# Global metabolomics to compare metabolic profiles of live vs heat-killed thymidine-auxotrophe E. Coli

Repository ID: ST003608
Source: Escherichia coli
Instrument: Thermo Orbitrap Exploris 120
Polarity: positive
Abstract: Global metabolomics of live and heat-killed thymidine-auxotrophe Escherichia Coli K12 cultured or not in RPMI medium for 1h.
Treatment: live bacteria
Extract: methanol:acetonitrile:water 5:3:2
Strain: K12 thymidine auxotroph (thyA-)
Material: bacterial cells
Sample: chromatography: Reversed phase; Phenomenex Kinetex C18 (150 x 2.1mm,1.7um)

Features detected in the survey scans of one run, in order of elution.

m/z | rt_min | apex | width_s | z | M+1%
88.004 | 4.19 | 3.0e4 | 3 | - | -
90.507 | 4.19 | 7.7e5 | 5 | - | -
114.967 | 4.20 | 1.4e5 | 4 | - | -
143.959 | 4.20 | 8.1e4 | 7 | - | -
89.003 | 4.20 | 3.9e4 | 4 | - | -
226.954 | 4.20 | 3.5e4 | 3 | - | -
114.092 | 4.20 | 2.9e4 | 2 | - | -
169.977 | 4.20 | 5.4e5 | 8 | - | -
128.951 | 4.20 | 4.0e5 | 9 | - | -
83.038 | 4.20 | 7.7e4 | 4 | - | -
247.468 | 4.20 | 4.6e4 | 6 | - | -
265.253 | 4.20 | 3.6e4 | 7 | - | -
167.977 | 4.20 | 3.0e4 | 4 | - | -
133.975 | 4.21 | 5.9e4 | 1 | - | -
78.501 | 4.21 | 4.1e4 | 4 | - | -
172.956 | 4.21 | 5.6e5 | 14 | - | -
89.011 | 4.21 | 6.7e4 | 6 | - | -
224.465 | 4.21 | 3.4e4 | 3 | - | -
98.510 | 4.22 | 1.6e5 | 2 | - | -
69.495 | 4.22 | 3.4e4 | 3 | - | -
96.961 | 4.23 | 5.0e4 | 2 | - | -
214.040 | 4.23 | 4.5e4 | 3 | - | -
94.547 | 4.23 | 4.3e4 | 8 | - | -
102.553 | 4.23 | 3.4e4 | 10 | - | -
177.975 | 4.23 | 4.1e4 | 10 | - | -
86.006 | 4.23 | 3.3e4 | 2 | - | -
163.984 | 4.23 | 3.1e4 | 4 | - | -
120.037 | 4.24 | 6.2e4 | 2 | - | -
101.012 | 4.24 | 5.3e4 | 3 | - | -
102.509 | 4.24 | 3.2e4 | 8 | - | -
126.956 | 4.24 | 3.1e4 | 7 | - | -
98.984 | 4.24 | 4.8e4 | 17 | - | -
159.006 | 4.24 | 3.1e4 | 6 | - | -
68.993 | 4.24 | 6.1e5 | 5 | - | -
94.546 | 4.24 | 5.8e4 | 6 | - | -
91.028 | 4.25 | 1.3e5 | 22 | - | -
120.026 | 4.25 | 3.3e4 | 2 | - | -
161.970 | 4.25 | 6.1e4 | 33 | - | -
78.500 | 4.26 | 4.2e4 | 4 | - | -
175.977 | 4.26 | 3.4e4 | 5 | - | -
